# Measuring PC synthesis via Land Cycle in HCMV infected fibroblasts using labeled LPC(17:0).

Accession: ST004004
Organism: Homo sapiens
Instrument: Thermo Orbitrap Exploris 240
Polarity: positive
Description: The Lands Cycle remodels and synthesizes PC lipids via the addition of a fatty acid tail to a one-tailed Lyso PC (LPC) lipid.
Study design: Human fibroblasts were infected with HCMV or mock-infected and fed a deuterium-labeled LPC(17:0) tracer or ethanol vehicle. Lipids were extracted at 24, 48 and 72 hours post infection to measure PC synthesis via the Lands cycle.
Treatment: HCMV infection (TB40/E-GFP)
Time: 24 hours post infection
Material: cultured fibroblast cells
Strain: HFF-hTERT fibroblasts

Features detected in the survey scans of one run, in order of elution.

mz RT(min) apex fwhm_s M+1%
1205.748 6.36 6.8e4 4 -
721.645 6.37 2.4e5 10 50
697.525 6.37 2.4e5 8 29
395.350 6.37 2.0e5 4 35
572.488 6.37 1.5e5 16 43
373.368 6.37 1.2e5 4 -
455.313 6.37 8.5e4 15 29
816.574 6.37 6.3e4 8 -
433.331 6.39 1.7e5 12 28
488.394 6.39 1.2e5 3 -
929.511 6.40 1.5e5 5 50
563.503 6.40 1.1e5 7 39
845.514 6.40 1.0e5 6 47
534.452 6.40 9.9e4 16 42
840.559 6.40 7.6e4 6 47
902.574 6.42 4.1e5 6 56
907.529 6.42 3.9e5 4 46
625.519 6.42 1.7e5 6 -
885.548 6.42 1.5e5 6 58
626.522 6.42 1.2e5 5 -
578.499 6.43 7.9e4 5 37
421.365 6.44 1.5e5 5 27
399.383 6.44 7.4e4 4 -
792.574 6.46 5.0e5 5 41
339.289 6.46 4.1e5 5 20
775.548 6.46 3.0e5 6 49
819.511 6.46 2.9e5 5 44
437.360 6.46 2.0e5 5 31
397.368 6.46 9.9e4 4 -
757.537 6.46 9.2e4 6 58
887.498 6.46 8.6e4 3 41
415.378 6.46 8.5e4 3 -
759.514 6.46 8.0e4 3 -
800.579 6.46 5.9e4 21 -
1026.692 6.48 2.6e5 4 53
1048.674 6.48 1.7e5 4 61
914.574 6.50 2.8e5 5 48
919.530 6.50 1.5e5 5 75
801.552 6.50 1.0e5 4 -
1243.789 6.50 9.5e4 3 63
637.519 6.50 8.9e4 4 48
941.512 6.50 7.8e4 6 -
690.507 6.50 6.8e4 12 49
1265.770 6.50 6.8e4 3 89
884.606 6.51 6.8e5 4 50
678.506 6.51 4.8e5 10 45
723.541 6.51 3.1e5 8 41
240.269 6.51 1.4e5 3 -
702.506 6.51 1.3e5 8 42
640.587 6.51 1.1e5 5 37
974.668 6.51 1.1e5 4 72
911.496 6.51 5.7e4 6 -
917.511 6.53 6.6e5 5 53
463.378 6.53 1.9e5 5 35
924.268 6.53 1.6e5 4 63
985.499 6.53 1.5e5 5 60
900.561 6.53 1.5e5 5 85
445.368 6.53 1.4e5 5 35
536.504 6.53 1.2e5 5 -
589.519 6.53 1.1e5 6 27
431.352 6.53 1.1e5 4 -
618.550 6.53 9.4e4 5 -
866.574 6.53 9.0e4 8 41
979.482 6.53 6.9e4 4 -
765.616 6.53 6.7e4 14 -
1002.489 6.53 5.9e4 3 -
662.499 6.53 5.6e4 11 -
1053.486 6.53 5.5e4 4 -
1038.692 6.54 6.8e5 4 62
1060.674 6.54 4.4e5 4 51
677.559 6.54 2.1e5 7 35
871.529 6.54 1.0e5 7 49
760.584 6.54 7.5e4 34 -
750.564 6.54 5.8e4 12 -
520.421 6.54 5.7e4 7 -
785.529 6.55 4.5e5 5 51
780.574 6.55 2.7e5 5 50
763.548 6.55 2.2e5 4 41
807.511 6.55 1.8e5 5 57
327.289 6.55 1.4e5 5 18
417.253 6.55 7.8e4 7 -
745.538 6.55 5.8e4 5 -
883.530 6.57 1.7e5 5 52
823.545 6.57 1.4e5 6 61
818.590 6.57 1.3e5 7 55
601.519 6.57 1.2e5 6 54
738.624 6.57 8.2e4 7 36
1255.788 6.57 7.0e4 3 -
845.527 6.57 6.2e4 5 -
580.577 6.57 6.1e4 4 -
365.305 6.57 5.6e4 6 -
577.519 6.58 3.7e5 6 45
859.529 6.58 3.1e5 6 49
854.574 6.58 2.5e5 6 54
469.365 6.58 2.0e5 4 34
878.574 6.58 1.7e5 6 69
837.548 6.58 1.5e5 6 59
548.504 6.58 1.4e5 4 44
881.511 6.58 1.3e5 5 41
472.355 6.58 9.6e4 6 32
